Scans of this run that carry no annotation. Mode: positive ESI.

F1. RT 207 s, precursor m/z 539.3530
{86.049[1.000] 120.040[0.051] 140.107[0.042] 155.049[0.044] 170.123[0.078] 183.047[0.068] 197.101[0.046] 199.153[0.106] 227.151[0.065] 268.146[0.164] 296.144[0.404] 297.148[0.087] 349.198[0.105] 363.214[0.051] 381.239[0.293] 382.242[0.057] 409.236[0.296] 410.240[0.051] 536.233[0.108] 536.328[0.241] 537.229[0.115] 537.326[0.129]}

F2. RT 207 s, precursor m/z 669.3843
{86.049[0.911] 87.052[0.072] 110.028[0.073] 120.039[0.080] 163.007[0.076] 199.154[0.090] 227.151[0.103] 241.060[0.144] 245.166[0.203] 247.122[0.078] 284.107[0.174] 312.104[0.619] 313.108[0.125] 397.199[0.843] 398.199[0.195] 425.196[1.000] 426.199[0.164] 510.294[0.106] 538.285[0.280] 666.276[0.172] 666.331[0.170] 667.272[0.274]}

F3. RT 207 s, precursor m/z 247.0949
{80.985[0.146] 121.034[0.176] 135.055[0.283] 146.025[0.169] 147.044[0.184] 173.077[0.145] 175.053[0.325] 176.041[0.259] 178.057[0.214] 186.061[0.204] 187.056[0.280] 188.040[0.149] 188.075[0.207] 200.080[0.148] 201.075[0.623] 202.061[0.159] 202.094[0.153] 204.068[0.158] 215.056[0.332] 229.074[1.000] 230.081[0.416] 245.107[0.619]}

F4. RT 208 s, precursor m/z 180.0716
{109.010[0.062] 110.015[0.056] 111.014[0.066] 118.026[0.115] 119.032[0.095] 122.021[0.124] 123.028[0.060] 125.030[0.054] 132.007[0.073] 133.015[0.458] 134.020[0.109] 136.039[0.126] 137.032[0.139] 138.044[0.079] 146.025[0.249] 147.033[1.000] 148.035[0.114] 150.055[0.055] 152.059[0.070] 160.044[0.073] 162.058[0.398] 180.071[0.146]}

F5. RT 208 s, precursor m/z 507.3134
{80.985[0.064] 86.049[0.295] 95.999[0.092] 156.142[0.086] 158.084[0.437] 168.070[0.070] 233.143[0.247] 235.121[1.000] 236.124[0.159] 253.170[0.113] 263.119[0.141] 338.196[0.076] 392.244[0.098] 394.224[0.228] 395.229[0.072] 412.272[0.083] 504.207[0.116] 505.200[0.137] 505.226[0.117] 505.274[0.108] 505.334[0.317] 507.314[0.914]}

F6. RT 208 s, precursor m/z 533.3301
{70.014[0.078] 80.985[0.085] 95.999[0.059] 97.019[0.052] 120.041[0.059] 166.091[0.695] 167.094[0.062] 180.109[0.134] 182.088[0.154] 183.120[0.168] 194.089[0.428] 195.090[0.051] 209.103[0.060] 211.119[0.111] 221.106[0.066] 342.227[0.054] 420.243[0.089] 422.218[0.057] 530.218[0.132] 531.217[0.153] 531.256[0.143] 533.331[1.000]}

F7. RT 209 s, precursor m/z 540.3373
{86.049[1.000] 87.053[0.061] 132.064[0.043] 155.048[0.075] 170.123[0.022] 183.047[0.075] 199.154[0.148] 200.157[0.020] 227.153[0.067] 245.164[0.320] 246.168[0.040] 268.146[0.143] 269.152[0.027] 296.144[0.263] 297.147[0.047] 381.241[0.126] 382.245[0.026] 409.237[0.086] 410.240[0.027] 538.233[0.028] 538.263[0.023]}

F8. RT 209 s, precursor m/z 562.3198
{86.049[0.023] 110.028[0.024] 120.042[0.018] 207.088[0.037] 223.044[0.017] 227.091[0.021] 245.106[0.020] 267.148[0.020] 290.128[0.023] 317.149[0.019] 318.128[0.031] 336.140[0.189] 337.144[0.027] 403.223[0.068] 431.219[0.026] 449.231[0.641] 450.234[0.137] 451.238[0.023] 559.234[0.030] 560.232[0.048] 560.258[0.043] 562.321[1.000]}

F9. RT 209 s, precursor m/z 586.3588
{70.013[0.143] 86.049[0.129] 120.041[0.241] 156.044[0.100] 183.119[0.453] 211.119[0.500] 212.122[0.083] 213.134[0.072] 217.109[0.568] 218.110[0.073] 229.131[1.000] 230.134[0.165] 245.107[0.904] 246.109[0.150] 358.201[0.540] 359.205[0.109] 376.211[0.143] 457.270[0.081] 473.271[0.079] 583.291[0.085] 584.236[0.155] 586.358[0.221]}

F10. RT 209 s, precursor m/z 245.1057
{120.031[0.066] 121.036[0.128] 135.055[0.329] 159.057[0.071] 160.044[0.095] 174.060[0.171] 176.039[0.071] 186.060[0.075] 187.057[0.223] 188.043[0.079] 200.043[0.071] 200.081[0.099] 201.076[0.104] 202.061[0.066] 213.076[0.154] 215.055[0.393] 216.070[0.074] 229.074[1.000] 230.081[0.729] 231.082[0.098] 243.089[0.084] 245.107[0.720]}

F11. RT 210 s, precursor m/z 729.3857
{70.013[0.060] 86.049[0.171] 110.029[0.071] 120.041[0.418] 136.040[0.058] 156.044[0.068] 163.007[0.066] 184.080[0.068] 185.100[0.059] 211.119[0.070] 227.088[0.063] 233.143[0.490] 234.142[0.073] 245.092[1.000] 246.095[0.178] 261.140[0.194] 358.184[0.068] 372.181[0.140] 457.275[0.067] 726.308[0.236] 726.382[0.185] 727.337[0.232]}

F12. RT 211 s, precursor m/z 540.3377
{80.985[0.026] 86.049[1.000] 87.052[0.053] 120.040[0.041] 132.063[0.026] 155.047[0.063] 183.048[0.056] 195.059[0.025] 199.154[0.147] 227.152[0.062] 245.165[0.161] 246.169[0.027] 268.147[0.106] 269.150[0.031] 296.144[0.245] 297.149[0.031] 381.238[0.132] 409.235[0.113] 410.236[0.027] 537.219[0.040] 538.220[0.065] 538.263[0.054]}

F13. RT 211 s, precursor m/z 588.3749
{70.013[0.114] 86.049[0.118] 120.041[0.178] 183.121[0.153] 185.134[0.104] 211.118[0.210] 213.134[0.115] 217.108[0.783] 218.110[0.078] 226.095[0.092] 229.132[0.365] 245.106[1.000] 246.110[0.149] 261.141[0.083] 358.202[0.458] 359.204[0.112] 376.212[0.060] 457.275[0.089] 585.277[0.090] 586.272[0.192] 586.357[0.115] 588.376[0.106]}

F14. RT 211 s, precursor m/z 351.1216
{80.984[0.051] 91.009[0.059] 119.009[0.161] 147.009[1.000] 148.012[0.104] 151.041[0.058] 160.042[0.061] 174.060[0.062] 188.040[0.060] 202.057[0.067] 214.057[0.051] 215.047[0.047] 216.077[0.054] 244.077[0.047] 267.093[0.060] 280.116[0.111] 308.118[0.050] 325.142[0.048] 334.125[0.087] 349.144[0.234] 349.173[0.127] 351.127[0.142]}

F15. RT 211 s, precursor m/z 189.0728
{92.004[0.245] 115.012[0.456] 116.012[0.231] 117.017[0.402] 118.025[0.301] 121.036[0.543] 132.041[0.229] 133.014[0.284] 144.044[0.367] 145.043[0.460] 146.026[0.437] 146.046[0.491] 147.032[0.421] 159.031[0.226] 159.058[0.335] 160.044[0.742] 160.070[0.291] 161.045[0.288] 161.076[0.212] 171.060[0.247] 172.045[0.296] 189.073[1.000]}

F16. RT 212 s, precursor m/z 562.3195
{70.013[0.080] 80.984[0.092] 86.048[0.098] 110.029[0.252] 120.040[0.099] 151.089[0.101] 196.105[0.135] 207.087[0.516] 227.089[0.159] 245.092[0.502] 246.092[0.085] 336.140[0.247] 358.185[0.234] 449.229[0.550] 450.232[0.114] 559.237[0.162] 559.279[0.139] 559.324[0.081] 560.217[0.281] 560.260[0.272] 560.342[0.131] 562.321[1.000]}

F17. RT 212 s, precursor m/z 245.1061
{117.016[0.267] 118.024[0.362] 132.041[0.226] 146.025[0.543] 153.031[0.199] 159.057[0.219] 160.043[0.382] 161.051[0.213] 174.062[0.201] 176.040[0.216] 187.065[0.416] 188.074[0.214] 200.044[0.190] 200.077[0.293] 201.070[0.264] 202.060[0.310] 215.055[0.215] 228.076[0.225] 229.072[0.503] 230.085[0.198] 243.091[1.000] 245.109[0.568]}

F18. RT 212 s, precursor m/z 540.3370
{80.985[0.048] 86.049[1.000] 87.053[0.061] 120.042[0.078] 132.064[0.054] 155.048[0.084] 170.123[0.063] 183.047[0.084] 199.152[0.172] 200.043[0.046] 227.151[0.048] 245.166[0.268] 246.167[0.054] 268.147[0.120] 296.143[0.249] 297.146[0.054] 381.239[0.108] 409.234[0.099] 537.236[0.090] 537.311[0.071] 538.214[0.161] 538.330[0.051]}

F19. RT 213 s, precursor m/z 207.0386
{79.005[0.205] 91.008[0.249] 93.023[0.219] 105.027[0.303] 115.016[0.175] 119.009[0.664] 133.028[0.658] 135.008[0.425] 135.054[0.358] 136.038[0.245] 147.058[0.260] 149.072[0.229] 161.028[1.000] 162.031[0.209] 164.015[0.324] 164.071[0.231] 165.022[0.166] 177.070[0.225] 178.057[0.168] 178.078[0.174] 180.070[0.159] 207.039[0.859]}

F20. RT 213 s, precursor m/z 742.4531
{86.048[0.347] 120.041[0.256] 127.048[0.172] 155.048[0.427] 183.119[0.666] 211.119[1.000] 231.146[0.273] 284.121[0.187] 302.135[0.230] 324.213[0.460] 399.190[0.382] 441.299[0.913] 442.304[0.168] 484.285[0.183] 512.281[0.297] 597.377[0.180] 625.371[0.214] 739.314[0.313] 739.380[0.378] 740.292[0.434] 740.368[0.451] 742.447[0.544]}

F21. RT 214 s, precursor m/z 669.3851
{80.985[0.177] 86.049[0.904] 110.029[0.200] 120.041[0.281] 136.038[0.292] 163.006[0.183] 176.040[0.203] 228.150[0.182] 245.163[0.263] 312.103[0.725] 313.109[0.242] 329.163[0.175] 397.201[1.000] 408.165[0.180] 425.194[0.854] 426.196[0.219] 538.281[0.335] 666.252[0.419] 666.306[0.458] 666.363[0.382] 667.300[0.542] 669.381[0.294]}

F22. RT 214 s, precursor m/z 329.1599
{123.005[0.113] 131.048[0.060] 137.023[0.258] 143.049[0.071] 145.065[0.059] 147.008[0.089] 147.045[0.079] 161.027[0.126] 213.065[0.102] 223.088[0.067] 233.072[0.078] 235.088[0.103] 237.104[0.102] 249.105[0.096] 251.085[0.073] 253.100[0.095] 255.118[0.061] 265.105[0.074] 267.118[0.092] 275.124[0.079] 293.136[0.168] 329.160[1.000]}

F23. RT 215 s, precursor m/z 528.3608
{80.984[0.030] 86.048[0.028] 153.104[0.028] 154.089[1.000] 155.093[0.083] 170.087[0.056] 170.158[0.034] 171.118[0.969] 172.120[0.112] 195.061[0.029] 200.044[0.056] 282.129[0.049] 305.205[0.059] 306.193[0.040] 323.219[0.248] 324.215[0.055] 341.231[0.177] 342.232[0.044] 445.145[0.031] 525.221[0.054] 526.213[0.075] 526.264[0.060]}

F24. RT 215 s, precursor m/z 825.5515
{86.048[0.176] 183.119[0.354] 211.118[0.777] 272.142[0.144] 310.196[0.582] 393.240[0.614] 411.251[0.599] 412.253[0.160] 464.281[0.145] 492.314[0.508] 493.315[0.202] 510.328[0.400] 563.353[0.177] 581.364[0.646] 582.371[0.257] 694.451[0.211] 822.285[0.187] 822.381[0.349] 822.428[0.251] 823.342[0.258] 823.422[0.351] 825.552[1.000]}

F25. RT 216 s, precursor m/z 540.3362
{86.049[1.000] 87.053[0.062] 132.064[0.044] 140.108[0.071] 151.089[0.036] 155.048[0.073] 183.048[0.065] 199.153[0.187] 207.086[0.151] 226.097[0.063] 227.113[0.046] 227.152[0.060] 245.164[0.398] 246.166[0.059] 268.146[0.136] 296.143[0.246] 381.239[0.114] 409.235[0.100] 410.239[0.032] 537.211[0.042] 537.240[0.042] 538.225[0.078]}

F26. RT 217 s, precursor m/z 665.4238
{86.049[0.831] 116.030[0.151] 185.136[0.133] 199.153[0.114] 213.134[0.114] 215.114[0.249] 227.152[0.082] 229.129[0.044] 310.196[0.333] 326.231[0.076] 338.194[0.991] 339.198[0.198] 423.289[0.562] 424.292[0.156] 451.285[1.000] 452.289[0.276] 522.363[0.062] 550.357[0.236] 551.359[0.077] 663.284[0.050] 663.327[0.059] 663.388[0.197]}

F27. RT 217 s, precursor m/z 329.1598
{80.986[0.271] 95.004[0.170] 123.005[0.266] 131.046[0.164] 137.023[0.372] 145.065[0.154] 151.041[0.163] 161.026[0.242] 175.047[0.151] 200.046[0.191] 228.074[0.148] 237.103[0.181] 249.105[0.157] 256.078[0.184] 286.128[0.188] 293.137[0.268] 310.091[0.167] 311.132[0.156] 327.126[0.230] 327.158[0.148] 327.192[0.218] 329.161[1.000]}

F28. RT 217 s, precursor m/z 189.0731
{95.005[0.141] 107.018[0.463] 108.025[0.286] 115.013[0.133] 118.024[0.117] 121.035[0.145] 130.026[0.173] 131.024[0.345] 132.041[0.143] 134.022[0.133] 144.044[0.222] 145.041[1.000] 146.025[0.112] 146.048[0.787] 147.032[0.301] 147.055[0.305] 159.059[0.148] 160.045[0.109] 160.064[0.138] 161.075[0.133] 162.058[0.153] 189.073[0.360]}

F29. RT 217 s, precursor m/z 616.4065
{86.048[0.112] 98.052[1.000] 214.082[0.162] 215.129[0.383] 227.129[0.199] 245.142[0.717] 249.138[0.089] 271.126[0.268] 272.125[0.087] 273.140[0.654] 274.141[0.088] 358.239[0.095] 386.234[0.598] 387.236[0.123] 485.308[0.260] 486.309[0.088] 613.263[0.151] 613.346[0.083] 614.243[0.248] 614.320[0.127] 614.364[0.092] 616.406[0.477]}

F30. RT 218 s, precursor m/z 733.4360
{80.984[0.036] 86.049[0.045] 120.040[0.026] 136.038[0.037] 148.041[0.114] 164.074[0.039] 183.121[0.039] 211.118[0.026] 228.148[0.026] 233.141[0.462] 234.144[0.071] 235.119[0.094] 261.139[0.229] 262.145[0.030] 263.119[0.045] 620.346[0.042] 730.285[0.053] 730.358[0.067] 730.411[0.059] 731.320[0.075] 731.360[0.087] 733.440[1.000]}

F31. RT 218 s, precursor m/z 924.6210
{197.102[0.146] 211.119[0.128] 310.197[0.511] 311.200[0.108] 381.275[0.121] 393.239[0.186] 409.272[0.317] 411.253[0.126] 484.308[0.089] 492.314[0.277] 510.325[0.404] 511.326[0.098] 581.368[0.196] 591.386[0.293] 609.397[0.267] 610.401[0.094] 680.436[0.567] 681.439[0.207] 694.453[0.105] 793.524[0.340] 794.527[0.155] 924.622[1.000]}

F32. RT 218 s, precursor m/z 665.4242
{70.014[0.125] 86.049[0.816] 116.029[0.174] 166.091[0.254] 185.136[0.138] 194.090[0.361] 215.115[0.201] 229.132[0.312] 310.196[0.266] 313.175[0.190] 338.194[0.937] 339.196[0.173] 408.218[0.172] 423.288[0.529] 424.294[0.128] 451.285[1.000] 452.288[0.171] 550.358[0.199] 569.331[0.226] 662.330[0.126] 663.269[0.123] 663.388[0.324]}

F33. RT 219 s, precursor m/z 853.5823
{98.052[0.271] 181.142[0.077] 211.155[0.341] 237.137[0.176] 239.152[0.331] 338.230[0.446] 339.233[0.113] 421.273[0.172] 439.284[0.603] 440.286[0.158] 520.346[0.362] 538.357[0.603] 539.359[0.171] 609.398[1.000] 610.400[0.342] 722.486[0.418] 723.491[0.154] 850.383[0.088] 850.473[0.106] 851.404[0.082] 851.479[0.093] 853.582[0.652]}

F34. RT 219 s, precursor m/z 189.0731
{95.004[0.135] 107.018[0.092] 108.026[0.090] 117.017[0.061] 118.025[0.078] 121.037[0.073] 130.028[0.054] 131.023[0.168] 132.031[0.211] 133.016[0.058] 133.037[0.127] 144.043[0.094] 145.040[1.000] 146.048[0.824] 147.034[0.105] 147.057[0.415] 148.039[0.096] 160.042[0.089] 161.075[0.072] 162.059[0.108] 170.053[0.057] 189.074[0.612]}

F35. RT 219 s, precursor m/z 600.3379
{86.049[0.232] 116.030[0.221] 120.041[1.000] 121.043[0.064] 136.038[0.046] 163.006[0.047] 183.120[0.040] 195.056[0.042] 197.101[0.082] 225.100[0.049] 229.131[0.106] 231.127[0.041] 233.142[0.070] 258.091[0.036] 259.122[0.051] 344.183[0.127] 372.180[0.284] 373.184[0.076] 457.278[0.044] 597.247[0.102] 598.251[0.139] 598.323[0.074]}

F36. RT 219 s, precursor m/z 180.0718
{104.005[0.036] 105.023[0.038] 108.002[0.068] 109.010[0.098] 118.025[0.077] 119.032[0.065] 120.004[0.036] 124.036[0.055] 133.014[0.259] 134.022[0.108] 134.058[0.035] 137.026[0.049] 138.040[0.036] 146.024[0.139] 147.033[1.000] 148.037[0.133] 150.057[0.056] 160.043[0.042] 162.058[0.450] 163.063[0.047] 178.095[0.045] 180.072[0.209]}

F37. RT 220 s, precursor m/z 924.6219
{197.101[0.151] 211.119[0.169] 272.142[0.104] 310.197[0.559] 311.202[0.101] 381.274[0.135] 393.240[0.201] 409.272[0.323] 411.252[0.165] 492.314[0.324] 510.324[0.446] 511.328[0.106] 581.367[0.205] 591.386[0.288] 609.398[0.330] 610.405[0.115] 680.436[0.651] 681.442[0.212] 694.452[0.128] 793.524[0.356] 794.526[0.147] 924.622[1.000]}

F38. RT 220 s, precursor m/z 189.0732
{95.004[0.091] 106.021[0.072] 107.017[0.162] 118.025[0.161] 121.035[0.090] 131.021[0.203] 132.032[0.224] 133.038[0.098] 144.046[0.114] 145.040[1.000] 146.024[0.129] 146.049[0.713] 147.034[0.118] 147.056[0.431] 148.040[0.092] 155.028[0.077] 160.065[0.073] 161.048[0.080] 161.074[0.120] 171.062[0.096] 174.049[0.072] 189.074[0.835]}

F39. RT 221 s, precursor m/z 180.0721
{79.006[0.073] 105.027[0.141] 106.024[0.073] 108.005[0.072] 109.010[0.126] 111.014[0.073] 118.025[0.125] 120.005[0.127] 120.041[0.083] 123.033[0.073] 124.037[0.081] 133.014[0.375] 134.022[0.286] 137.034[0.099] 146.025[0.263] 147.033[1.000] 148.037[0.194] 149.048[0.174] 150.060[0.092] 160.044[0.119] 162.059[0.427] 180.073[0.221]}

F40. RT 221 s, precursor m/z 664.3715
{86.049[0.221] 120.041[0.060] 166.090[0.151] 183.118[0.053] 194.090[0.116] 215.114[0.046] 229.131[0.339] 313.174[0.053] 338.194[0.235] 339.202[0.041] 408.218[0.087] 423.290[0.135] 438.230[0.045] 451.284[0.225] 550.350[0.048] 551.288[0.058] 569.331[0.051] 661.338[0.083] 661.395[0.079] 662.262[0.105] 662.409[0.052] 664.372[1.000]}

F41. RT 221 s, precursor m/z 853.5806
{98.052[0.519] 181.139[0.217] 183.120[0.279] 193.144[0.242] 211.119[0.348] 211.154[0.417] 237.137[0.912] 239.150[0.422] 338.231[0.582] 421.272[0.236] 439.284[0.835] 440.286[0.214] 520.348[0.455] 538.356[0.747] 609.397[1.000] 610.404[0.260] 722.489[0.538] 850.367[0.374] 850.484[0.711] 851.486[0.564] 851.568[0.257] 853.584[0.855]}

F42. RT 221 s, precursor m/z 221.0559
{91.007[0.183] 111.002[1.000] 115.014[0.135] 120.039[0.129] 125.022[0.156] 135.006[0.250] 139.003[0.318] 144.046[0.131] 145.066[0.128] 146.027[0.144] 148.039[0.210] 149.049[0.143] 149.075[0.158] 161.024[0.148] 164.039[0.129] 174.061[0.137] 176.034[0.132] 177.044[0.269] 180.069[0.142] 191.061[0.168] 192.074[0.272] 221.054[0.227]}

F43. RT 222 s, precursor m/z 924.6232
{197.102[0.177] 211.117[0.146] 310.198[0.592] 311.198[0.139] 326.229[0.225] 377.174[0.169] 381.273[0.135] 393.240[0.210] 409.271[0.341] 439.323[0.208] 492.314[0.297] 510.326[0.341] 581.366[0.219] 591.384[0.284] 609.399[0.356] 680.437[0.542] 681.440[0.224] 793.521[0.325] 794.526[0.180] 921.501[0.149] 922.510[0.173] 924.622[1.000]}

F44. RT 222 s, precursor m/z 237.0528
{93.022[0.073] 112.981[0.290] 127.000[0.267] 135.048[0.096] 136.074[0.156] 148.039[0.070] 148.078[0.106] 150.043[0.319] 155.000[1.000] 162.059[0.067] 164.110[0.071] 172.048[0.116] 176.075[0.069] 189.068[0.105] 192.109[0.068] 194.088[0.078] 197.054[0.064] 206.079[0.229] 207.039[0.076] 207.079[0.070] 235.071[0.124] 235.121[0.159]}

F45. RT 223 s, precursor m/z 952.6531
{100.067[0.444] 338.231[0.258] 411.252[0.104] 437.304[0.517] 438.309[0.118] 520.348[0.160] 538.357[0.432] 539.361[0.118] 619.419[0.337] 620.420[0.133] 637.430[0.560] 638.432[0.174] 708.467[1.000] 709.473[0.326] 710.476[0.100] 821.556[0.580] 822.557[0.299] 949.521[0.094] 950.415[0.091] 950.475[0.124] 950.523[0.133] 952.652[0.932]}

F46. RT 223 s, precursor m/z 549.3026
{80.985[0.125] 85.017[0.328] 86.048[0.237] 127.001[0.382] 184.044[0.251] 195.059[0.174] 207.086[0.339] 208.087[0.112] 211.121[0.227] 227.080[0.268] 229.084[0.368] 233.106[0.197] 239.156[0.161] 247.096[1.000] 248.101[0.153] 260.112[0.136] 285.166[0.542] 546.220[0.286] 546.257[0.294] 547.237[0.365] 547.269[0.338] 547.346[0.200]}

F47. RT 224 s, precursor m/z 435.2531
{95.999[0.029] 116.029[0.068] 151.088[0.351] 152.094[0.026] 179.088[0.117] 207.087[1.000] 208.090[0.135] 222.085[0.051] 229.131[0.061] 289.173[0.022] 292.185[0.069] 335.181[0.229] 336.184[0.041] 432.217[0.023] 432.305[0.027] 433.174[0.051] 435.259[0.047]}

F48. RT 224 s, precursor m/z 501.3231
{80.986[0.100] 86.049[0.388] 120.041[0.129] 144.065[0.079] 157.100[0.192] 158.084[1.000] 183.118[0.080] 185.100[0.116] 186.083[0.894] 187.088[0.120] 195.058[0.104] 202.057[0.083] 211.118[0.104] 214.097[0.104] 229.110[0.077] 244.074[0.111] 245.161[0.168] 257.129[0.492] 258.130[0.080] 498.209[0.199] 499.197[0.243] 499.233[0.271]}

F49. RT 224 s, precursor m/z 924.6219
{197.101[0.090] 211.119[0.096] 310.197[0.338] 326.230[0.123] 377.171[0.177] 393.240[0.139] 409.274[0.227] 411.252[0.084] 439.321[0.166] 492.314[0.179] 510.324[0.252] 511.329[0.098] 552.415[0.081] 581.369[0.106] 591.386[0.188] 609.397[0.229] 680.438[0.370] 681.439[0.130] 793.524[0.214] 794.524[0.089] 921.497[0.082] 924.622[1.000]}

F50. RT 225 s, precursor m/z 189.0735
{80.986[0.151] 91.008[0.449] 95.003[0.209] 105.027[0.175] 115.013[0.397] 117.028[0.149] 130.026[0.257] 131.023[0.236] 132.033[0.246] 144.046[0.206] 145.040[1.000] 146.024[0.230] 146.046[0.611] 147.033[0.187] 147.054[0.267] 148.018[0.339] 149.023[0.214] 160.043[0.213] 161.074[0.165] 173.030[0.142] 174.052[0.167] 189.074[0.994]}

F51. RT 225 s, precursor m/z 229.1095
{97.030[0.085] 103.010[0.145] 105.027[1.000] 106.030[0.080] 110.006[0.260] 125.032[1.000] 146.025[0.098] 160.045[0.079] 161.038[0.135] 171.039[0.088] 172.047[0.093] 182.067[0.216] 184.047[0.137] 186.064[0.100] 200.043[0.133] 210.066[0.228] 211.069[0.086] 212.075[0.080] 213.072[0.083] 227.059[0.081] 227.097[0.122] 229.109[0.244]}

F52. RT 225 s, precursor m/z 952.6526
{86.048[0.144] 100.068[0.490] 136.041[0.156] 338.230[0.191] 411.250[0.163] 437.305[0.487] 538.360[0.424] 539.358[0.195] 619.418[0.169] 620.421[0.138] 637.425[0.481] 638.444[0.137] 708.470[0.938] 709.472[0.353] 821.560[0.638] 822.559[0.287] 949.403[0.230] 949.487[0.392] 950.383[0.270] 950.471[0.458] 950.566[0.311] 952.656[1.000]}

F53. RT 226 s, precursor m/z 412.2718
{70.013[0.275] 86.048[0.056] 120.041[0.064] 137.023[0.056] 140.106[0.049] 151.041[0.062] 154.089[1.000] 155.094[0.100] 166.053[0.041] 182.088[0.769] 183.091[0.086] 183.119[0.050] 195.059[0.054] 255.087[0.046] 257.106[0.042] 275.121[0.042] 306.104[0.047] 396.170[0.044] 410.151[0.141] 410.189[0.138] 410.258[0.139] 412.273[0.113]}

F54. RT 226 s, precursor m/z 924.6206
{183.119[0.093] 197.101[0.119] 211.119[0.125] 310.197[0.419] 326.228[0.165] 377.172[0.199] 393.239[0.107] 409.273[0.243] 411.250[0.118] 439.322[0.164] 492.315[0.259] 510.325[0.314] 581.364[0.127] 591.388[0.190] 609.396[0.264] 680.437[0.438] 681.441[0.152] 793.524[0.277] 794.530[0.151] 921.491[0.094] 922.456[0.155] 924.622[1.000]}

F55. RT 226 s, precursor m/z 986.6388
{86.048[0.012] 120.042[0.009] 180.072[0.022] 183.121[0.010] 293.170[0.028] 364.246[0.016] 392.244[0.030] 393.245[0.011] 475.284[0.016] 493.299[0.030] 555.377[0.023] 574.360[0.019] 592.368[0.018] 663.409[0.035] 664.415[0.015] 668.461[0.013] 983.515[0.021] 984.392[0.015] 984.471[0.018] 984.521[0.024] 984.582[0.019] 986.639[1.000]}

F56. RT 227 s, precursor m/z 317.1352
{96.000[0.098] 107.007[0.095] 134.023[0.183] 137.024[0.150] 149.069[0.104] 151.040[0.102] 160.044[0.148] 162.058[0.096] 186.098[0.171] 188.043[0.133] 188.077[0.090] 190.058[0.092] 203.054[1.000] 204.059[0.161] 246.125[0.105] 256.075[0.109] 256.114[0.104] 270.094[0.137] 298.094[0.095] 298.131[0.091] 315.152[0.147] 317.138[0.381]}

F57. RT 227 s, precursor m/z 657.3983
{70.013[0.238] 86.048[0.148] 120.040[0.155] 158.084[0.080] 183.120[0.621] 211.118[0.390] 217.108[0.300] 228.147[1.000] 229.148[0.124] 245.106[0.283] 281.133[0.113] 283.147[0.671] 284.150[0.094] 286.174[0.149] 342.164[0.101] 430.228[0.148] 472.289[0.132] 654.276[0.132] 654.360[0.095] 655.267[0.145] 655.314[0.140] 655.377[0.159]}

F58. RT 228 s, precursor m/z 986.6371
{180.073[0.023] 183.119[0.007] 227.150[0.007] 293.169[0.021] 294.172[0.009] 329.193[0.011] 364.248[0.012] 372.217[0.012] 392.244[0.023] 442.283[0.017] 443.289[0.007] 475.286[0.014] 493.297[0.020] 555.372[0.021] 574.360[0.011] 592.362[0.009] 663.411[0.018] 668.460[0.017] 983.511[0.022] 984.457[0.016] 984.486[0.016] 986.638[1.000]}

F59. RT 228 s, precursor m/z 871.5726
{86.049[0.054] 155.048[0.060] 185.137[0.052] 199.153[0.048] 213.134[0.315] 227.152[0.174] 281.204[0.062] 320.145[0.621] 321.149[0.097] 326.229[0.961] 327.233[0.195] 340.246[0.208] 394.297[0.058] 411.324[0.187] 433.237[0.169] 439.321[1.000] 440.324[0.285] 453.337[0.141] 524.416[0.134] 552.410[0.597] 553.413[0.221] 871.572[0.134]}

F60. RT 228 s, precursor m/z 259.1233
{95.004[0.193] 122.043[0.264] 135.053[0.348] 147.057[0.198] 148.065[0.278] 149.073[1.000] 163.090[0.763] 170.066[0.297] 173.074[0.174] 174.058[0.203] 186.062[0.179] 188.077[0.215] 201.079[0.270] 214.065[0.229] 215.064[0.249] 216.075[0.264] 229.073[0.573] 243.093[0.575] 244.100[0.416] 257.073[0.346] 257.107[0.328] 259.124[0.762]}

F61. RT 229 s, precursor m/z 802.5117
{86.049[0.072] 136.040[0.040] 173.059[0.035] 183.119[0.053] 184.079[0.039] 196.108[0.029] 211.119[0.044] 263.155[0.131] 291.155[0.031] 309.203[0.033] 393.237[0.038] 406.263[0.029] 519.353[0.041] 602.427[0.047] 630.426[0.068] 631.430[0.038] 799.298[0.040] 799.384[0.064] 799.447[0.052] 800.290[0.052] 800.393[0.073] 802.513[1.000]}

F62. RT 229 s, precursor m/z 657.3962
{70.013[0.355] 86.049[0.486] 120.041[0.197] 136.041[0.218] 163.006[0.210] 183.119[0.848] 211.117[0.542] 217.110[0.343] 228.147[1.000] 229.126[0.201] 245.105[0.302] 281.132[0.262] 283.147[0.756] 286.173[0.187] 296.141[0.198] 311.135[0.170] 314.174[0.182] 322.132[0.173] 654.283[0.432] 654.355[0.332] 655.256[0.517] 655.310[0.500]}

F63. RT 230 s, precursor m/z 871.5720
{86.049[0.088] 155.048[0.070] 185.135[0.051] 213.133[0.362] 227.152[0.187] 281.204[0.067] 320.145[0.522] 321.150[0.083] 326.229[0.877] 327.232[0.169] 340.245[0.178] 411.325[0.148] 433.238[0.150] 439.321[1.000] 440.324[0.264] 453.337[0.130] 524.413[0.148] 552.410[0.504] 553.414[0.185] 868.430[0.051] 869.491[0.055] 871.573[0.154]}

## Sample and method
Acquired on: impact HD
Sample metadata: time: day 7; material: ground coffee culture extract; run type: medium control; extract: 50% methanol in water
Dataset: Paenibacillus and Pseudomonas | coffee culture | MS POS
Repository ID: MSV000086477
